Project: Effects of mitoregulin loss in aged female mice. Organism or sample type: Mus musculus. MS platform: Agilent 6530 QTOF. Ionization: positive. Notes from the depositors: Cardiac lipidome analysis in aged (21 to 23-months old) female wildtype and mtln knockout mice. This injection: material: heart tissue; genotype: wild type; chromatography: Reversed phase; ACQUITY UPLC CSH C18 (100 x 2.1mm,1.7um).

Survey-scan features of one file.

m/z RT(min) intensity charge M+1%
848.579 6.38 2.9e3 1 60
417.330 6.38 2.6e3 1 39
540.410 6.38 2.5e3 - -
502.319 6.38 2.5e3 1 37
539.915 6.38 2.3e3 1 31
880.584 6.39 2.4e4 1 55
882.597 6.39 1.4e4 1 47
878.570 6.39 7.5e3 1 56
1640.063 6.39 2.6e3 1 83
692.526 6.39 2.6e3 1 40
517.903 6.40 2.4e4 2 66
1034.797 6.40 9.9e3 1 68
826.493 6.40 4.0e3 - -
394.347 6.40 2.8e3 1 28
767.558 6.40 2.6e3 - -
850.251 6.40 2.5e3 1 81
345.605 6.40 2.3e3 3 54
1598.035 6.41 9.6e3 1 112
1594.083 6.42 2.4e4 1 98
1568.068 6.42 9.2e3 1 94
1616.066 6.42 6.1e3 1 100
875.625 6.42 5.8e3 1 57
889.640 6.42 4.7e3 1 68
1544.067 6.42 3.4e3 1 83
1636.121 6.42 3.2e3 1 102
1590.056 6.42 2.9e3 1 98
1644.090 6.42 2.8e3 1 89
1610.087 6.42 2.4e3 1 79
715.572 6.42 2.2e3 1 59
798.560 6.42 2.0e3 1 64
785.580 6.42 1.8e3 - -
1612.122 6.44 7.7e3 1 98
1586.109 6.44 5.8e3 1 91
1640.095 6.44 2.3e3 - -
1562.107 6.44 2.2e3 1 83
846.541 6.44 1.9e3 - -
802.538 6.45 2.1e4 1 50
837.620 6.45 1.7e4 1 45
738.513 6.45 1.0e4 1 47
419.315 6.45 7.0e3 2 46
1620.078 6.45 6.0e3 1 70
1606.072 6.45 2.3e3 1 96
368.389 6.46 1.8e4 1 28
455.494 6.46 6.1e3 1 35
469.509 6.46 4.3e3 1 26
734.574 6.46 2.4e3 1 49
1642.066 6.46 1.8e3 1 84
740.531 6.46 1.7e3 - -
1624.103 6.46 1.7e3 1 94
813.554 6.47 3.6e3 - -
829.055 6.47 2.2e3 - -
741.552 6.47 2.2e3 - -
866.587 6.47 2.1e3 - -
854.567 6.48 2.1e4 1 52
824.578 6.48 3.0e3 1 51
896.551 6.48 2.2e3 - -
747.518 6.50 9.7e3 1 44
870.537 6.50 3.2e3 1 61
721.508 6.50 2.9e3 - -
840.556 6.51 1.5e4 1 54
575.504 6.51 5.9e3 1 47
752.554 6.51 2.0e3 - -
385.346 6.51 1.9e3 - -
774.557 6.51 1.7e3 - -
119.089 6.51 1.6e3 - -
698.392 6.52 1.9e4 1 50
718.538 6.52 3.4e3 - -
681.365 6.52 2.8e3 - -
846.556 6.52 1.9e3 1 58
754.456 6.53 1.9e3 1 65
750.511 6.54 5.4e3 1 48
634.430 6.54 1.6e3 - -
836.557 6.55 9.9e3 1 55
850.595 6.55 5.3e3 - -
1564.124 6.55 4.3e3 1 81
823.571 6.55 1.9e3 - -
743.575 6.55 1.8e3 - -
330.335 6.55 1.8e3 - -
196.128 6.55 1.6e3 - -
895.661 6.57 8.8e3 1 53
872.544 6.57 6.1e3 1 59
805.055 6.57 5.5e3 1 20
448.336 6.57 4.4e3 2 64
890.545 6.57 2.7e3 1 37
862.515 6.57 2.4e3 1 55
889.529 6.58 4.6e3 - -
954.447 6.58 3.8e3 1 54
848.582 6.58 1.9e3 1 53
874.568 6.58 1.7e3 1 54
1463.028 6.59 3.6e3 1 91
714.515 6.59 2.4e3 - -
754.561 6.60 8.1e3 1 53
810.538 6.60 4.8e3 - -
726.532 6.60 4.7e3 1 50
681.478 6.60 4.1e3 1 44
845.579 6.60 3.6e3 - -
771.577 6.60 3.1e3 - -
703.460 6.60 1.9e3 - -
186.058 6.61 6.8e3 1 14
982.658 6.61 2.0e3 1 65
817.055 6.61 1.9e3 - -
118.086 6.63 2.1e4 - -
740.559 6.63 1.3e4 1 49
124.086 6.63 1.8e3 - -
738.509 6.64 8.5e3 1 49
838.569 6.64 6.0e3 1 50
786.530 6.64 5.0e3 - -
762.534 6.64 2.3e3 1 60
978.448 6.64 1.8e3 1 49
289.293 6.64 1.8e3 - -
800.565 6.64 1.7e3 - -
798.539 6.65 3.6e3 - -
904.581 6.65 2.9e3 1 55
636.498 6.65 2.7e3 1 42
494.566 6.65 1.8e3 - -
882.600 6.66 2.2e4 1 56
766.562 6.66 1.2e4 1 48
525.048 6.66 6.3e3 3 88
787.068 6.66 5.8e3 2 117
913.529 6.66 2.2e3 - -
736.581 6.66 2.1e3 - -
517.904 6.67 2.0e4 2 68
822.600 6.67 2.0e4 1 52
1034.797 6.67 9.4e3 1 70
896.542 6.67 3.9e3 1 55
858.600 6.68 1.2e4 1 52
742.560 6.68 9.0e3 1 44
1532.119 6.68 5.8e3 - -
1406.142 6.68 5.6e3 1 100
426.323 6.68 5.2e3 2 56
1622.128 6.68 3.1e3 - -
1594.092 6.68 2.6e3 - -
851.635 6.70 1.6e4 - -
1634.111 6.70 1.5e4 - -
1588.124 6.70 7.0e3 1 98
1623.125 6.70 6.7e3 - -
570.548 6.70 6.5e3 1 39
1596.106 6.70 6.2e3 - -
1570.090 6.70 4.7e3 1 90
1573.123 6.70 4.4e3 - -
716.559 6.70 3.6e3 1 56
1582.097 6.70 3.6e3 - -
1598.112 6.70 3.3e3 - -
1600.125 6.70 3.1e3 - -
893.674 6.70 2.6e3 - -
818.064 6.71 7.1e3 - -
1548.114 6.71 5.9e3 1 96
1625.129 6.71 5.4e3 - -
1220.341 6.71 4.5e3 2 155
907.689 6.71 4.2e3 - -
127.301 6.74 4.2e3 - -
127.513 6.76 1.1e4 - -
127.407 6.76 8.5e3 - -
223.841 6.76 4.2e3 - -
127.938 6.76 3.4e3 - -
928.591 6.77 1.2e4 1 55
127.619 6.77 9.2e3 - -
127.726 6.77 7.8e3 - -
1547.090 6.78 3.6e3 - -
740.524 6.79 1.5e4 1 48
812.605 6.79 4.8e3 - -
1512.105 6.80 1.8e4 1 87
1623.625 6.80 9.7e3 2 112
802.567 6.80 4.4e3 - -
1544.205 6.81 7.5e3 1 92
1221.846 6.81 3.2e3 - -
1212.844 6.81 3.2e3 - -
778.572 6.83 1.5e4 1 49
1636.122 6.83 1.2e4 1 91
582.474 6.83 1.0e4 1 38
1636.628 6.83 6.6e3 2 173
1634.616 6.83 4.7e3 1 82
1210.815 6.83 3.2e3 1 76
1626.129 6.83 2.8e3 1 107
1619.130 6.83 2.7e3 - -
1585.133 6.83 2.2e3 - -
893.670 6.83 2.1e3 - -
1231.334 6.84 5.1e3 2 166
1604.106 6.84 4.8e3 1 86
936.619 6.84 4.3e3 1 67
1577.123 6.84 2.3e3 - -
1660.126 6.85 7.2e3 1 127
1244.342 6.85 6.5e3 2 145
1535.147 6.85 5.0e3 1 94
831.070 6.85 3.9e3 - -
1647.121 6.85 3.2e3 2 150
1652.115 6.85 3.0e3 2 125
1660.627 6.85 3.0e3 2 308
1602.125 6.85 2.4e3 - -
1223.346 6.85 2.2e3 2 135
1666.604 6.85 2.0e3 - -
823.089 6.85 1.9e3 2 118
1225.356 6.85 1.7e3 - -
844.528 6.86 1.6e4 1 49
834.954 6.86 1.4e4 - -
737.640 6.86 6.4e3 - -
760.623 6.86 4.6e3 1 41
1257.346 6.86 3.7e3 2 136
1236.350 6.86 3.1e3 2 139
725.554 6.86 3.1e3 1 48
843.583 6.86 2.5e3 2 58
344.227 6.86 2.2e3 - -
850.599 6.86 1.8e3 - -
821.070 6.86 1.6e3 - -
812.580 6.87 8.6e3 1 46
1668.145 6.87 8.2e3 - -
870.542 6.87 8.0e3 1 58
841.561 6.87 6.9e3 2 74
1669.126 6.87 5.5e3 - -
846.546 6.87 4.6e3 1 45
1686.126 6.87 2.4e3 1 98
728.521 6.87 2.4e3 - -
186.057 6.87 2.3e3 - -
896.541 6.87 2.2e3 - -
1561.155 6.87 2.0e3 1 97
1249.354 6.87 1.8e3 2 136
1538.116 6.89 1.8e4 1 96
751.582 6.89 1.7e4 1 66
195.122 6.89 7.9e3 - -
239.148 6.89 6.8e3 - -
746.513 6.89 6.7e3 1 57
695.486 6.89 5.4e3 2 89
224.127 6.89 5.0e3 - -
1672.087 6.89 3.6e3 - -
775.546 6.89 3.4e3 - -
757.558 6.89 2.9e3 - -
151.096 6.89 2.7e3 - -
316.319 6.89 2.2e3 - -
432.242 6.89 1.8e3 - -
415.211 6.89 1.8e3 - -
130.158 6.90 2.1e4 1 10
754.544 6.90 1.2e4 - -
118.086 6.90 9.9e3 - -
609.327 6.90 8.0e3 1 47
698.391 6.90 7.1e3 1 48
787.068 6.90 5.1e3 1 64
134.116 6.90 4.9e3 - -
1541.114 6.90 3.9e3 - -
376.296 6.90 3.7e3 2 48
525.049 6.90 3.5e3 3 106
741.543 6.90 2.8e3 - -
283.175 6.90 2.6e3 - -
222.112 6.90 2.3e3 - -
256.175 6.90 2.0e3 - -
391.284 6.90 2.0e3 - -
242.283 6.90 1.7e3 - -
735.547 6.91 1.5e4 - -
819.595 6.91 3.4e3 - -
781.558 6.91 2.7e3 - -
194.116 6.91 2.2e3 - -
885.624 6.91 2.1e3 - -
1610.121 6.91 2.0e3 1 98
386.376 6.91 1.9e3 - -
947.685 6.91 1.8e3 - -
1596.101 6.92 2.1e4 1 97
569.332 6.92 1.2e4 1 53
1601.070 6.92 1.1e4 1 57
1619.110 6.92 4.5e3 1 69
1593.089 6.92 4.3e3 1 66
368.388 6.92 3.7e3 - -
909.560 6.92 2.3e3 - -
1694.123 6.92 1.8e3 - -
787.533 6.93 1.1e4 1 55
1496.071 6.93 7.4e3 1 96
798.584 6.93 2.6e3 - -
627.534 6.95 1.6e4 1 48
1514.114 6.95 1.3e4 1 92
865.642 6.95 6.8e3 - -
1569.094 6.95 6.4e3 - -
869.672 6.95 2.0e3 - -
1651.080 6.96 2.0e4 1 105
851.626 6.96 8.1e3 1 53
1670.128 6.96 5.4e3 1 54
883.688 6.96 2.7e3 - -
1120.798 6.96 2.4e3 1 70
624.416 6.96 1.9e3 - -
958.629 6.96 1.7e3 - -
1550.081 6.97 1.7e4 - -
1568.130 6.97 1.5e4 - -
766.872 6.97 1.3e4 - -
1551.047 6.97 7.3e3 1 52
866.636 6.97 6.9e3 1 47
560.904 6.97 3.3e3 2 63
623.503 6.97 2.4e3 - -
101.352 6.97 1.8e3 - -
840.575 6.99 1.4e4 1 50
930.607 6.99 6.2e3 1 52
1642.168 6.99 3.3e3 - -
659.494 7.00 3.5e3 2 89
1486.030 7.00 2.3e3 - -
800.576 7.00 1.7e3 - -
906.485 7.02 8.3e3 1 64
1488.126 7.02 2.1e3 - -
748.528 7.03 1.5e4 - -
742.574 7.03 1.2e4 1 47
1576.106 7.03 7.5e3 - -
1595.109 7.03 3.9e3 - -
740.545 7.03 3.6e3 - -
1620.139 7.03 2.7e3 - -
1677.096 7.03 2.5e3 1 102
1512.066 7.03 2.5e3 - -
1577.075 7.04 4.1e3 - -
736.581 7.04 3.4e3 1 51
1627.101 7.04 2.1e3 - -
1513.054 7.05 8.7e3 - -
754.573 7.05 3.7e3 1 60
596.488 7.05 2.7e3 1 42
1495.133 7.05 2.2e3 - -
774.546 7.06 8.1e3 - -
877.645 7.06 6.4e3 1 52
1622.128 7.06 4.7e3 - -
910.585 7.06 1.9e3 1 72
880.592 7.08 2.1e4 1 50
1522.088 7.08 1.7e4 1 96
863.568 7.08 6.2e3 1 50
891.663 7.08 5.3e3 1 63
700.571 7.08 4.1e3 - -
1621.121 7.08 2.2e3 - -
1490.113 7.08 1.6e3 1 81
792.955 7.09 1.7e4 - -
1603.091 7.09 5.7e3 - -
1624.148 7.10 7.0e3 1 84
795.574 7.10 4.8e3 - -
1507.095 7.11 2.2e4 1 93
760.919 7.11 2.1e4 - -
589.925 7.11 1.9e3 2 75
771.524 7.12 4.0e3 - -
1595.144 7.12 3.0e3 - -
845.672 7.12 2.3e3 - -
752.569 7.13 3.1e3 - -
770.065 7.13 2.0e3 - -
473.317 7.13 1.8e3 - -
1570.113 7.15 9.5e3 - -
619.443 7.15 1.8e3 3 111
1578.154 7.16 2.3e4 1 89
1610.145 7.16 1.3e4 1 100
814.556 7.16 7.9e3 - -
607.390 7.16 4.0e3 1 47
701.575 7.16 2.6e3 1 50
659.516 7.16 2.3e3 1 57
1179.794 7.16 1.9e3 1 90
884.616 7.16 1.9e3 - -
708.513 7.17 4.7e3 1 57
624.418 7.17 4.6e3 1 52
1628.157 7.17 4.2e3 1 78
694.496 7.17 4.1e3 1 57
724.528 7.18 9.8e3 1 49
1530.069 7.18 9.6e3 - -
1498.083 7.18 8.9e3 1 101
730.576 7.18 4.9e3 1 59
1626.159 7.18 4.4e3 - -
1641.159 7.18 3.0e3 - -
826.588 7.18 2.1e3 - -
1569.160 7.19 2.2e4 1 55
1604.156 7.19 1.5e4 1 92
838.567 7.19 1.4e4 1 52
842.572 7.19 1.3e4 1 50
690.540 7.19 6.5e3 1 35
1561.098 7.19 4.8e3 1 72
1636.156 7.19 3.7e3 1 106
1632.143 7.19 2.3e3 1 95
383.364 7.19 1.7e3 - -
885.682 7.19 1.6e3 - -
1525.101 7.21 1.1e4 1 53
1612.151 7.21 9.1e3 1 76
1602.161 7.21 8.8e3 - -
1546.108 7.21 4.4e3 - -
1480.043 7.21 3.6e3 1 94
763.526 7.21 3.3e3 - -
827.609 7.21 2.2e3 - -
1000.698 7.21 1.7e3 1 71
1608.153 7.22 7.9e3 1 82
1553.131 7.22 3.6e3 - -
1505.111 7.22 2.0e3 - -
1204.804 7.22 1.7e3 1 116
1563.097 7.23 2.0e3 - -
1584.157 7.24 1.7e4 1 86
828.550 7.24 5.8e3 1 61
547.396 7.24 1.7e3 - -
1506.066 7.25 3.9e3 - -
610.404 7.25 2.8e3 2 76
799.584 7.25 2.5e3 - -
868.627 7.25 2.1e3 - -
567.912 7.26 1.6e4 2 75
1134.812 7.26 5.8e3 1 75
439.998 7.26 2.4e3 3 119
1317.974 7.26 2.0e3 1 85
450.430 7.28 1.2e4 1 33
659.494 7.28 9.8e3 2 76
789.540 7.28 9.0e3 - -
995.603 7.28 7.4e3 1 62
840.585 7.28 6.0e3 1 55
856.579 7.28 3.5e3 - -
1627.161 7.28 3.4e3 - -
509.503 7.28 3.1e3 1 36
853.642 7.28 2.7e3 - -
376.298 7.28 2.0e3 2 55
1545.184 7.29 1.4e4 1 94
1559.127 7.29 1.2e4 - -
906.607 7.29 8.0e3 1 54
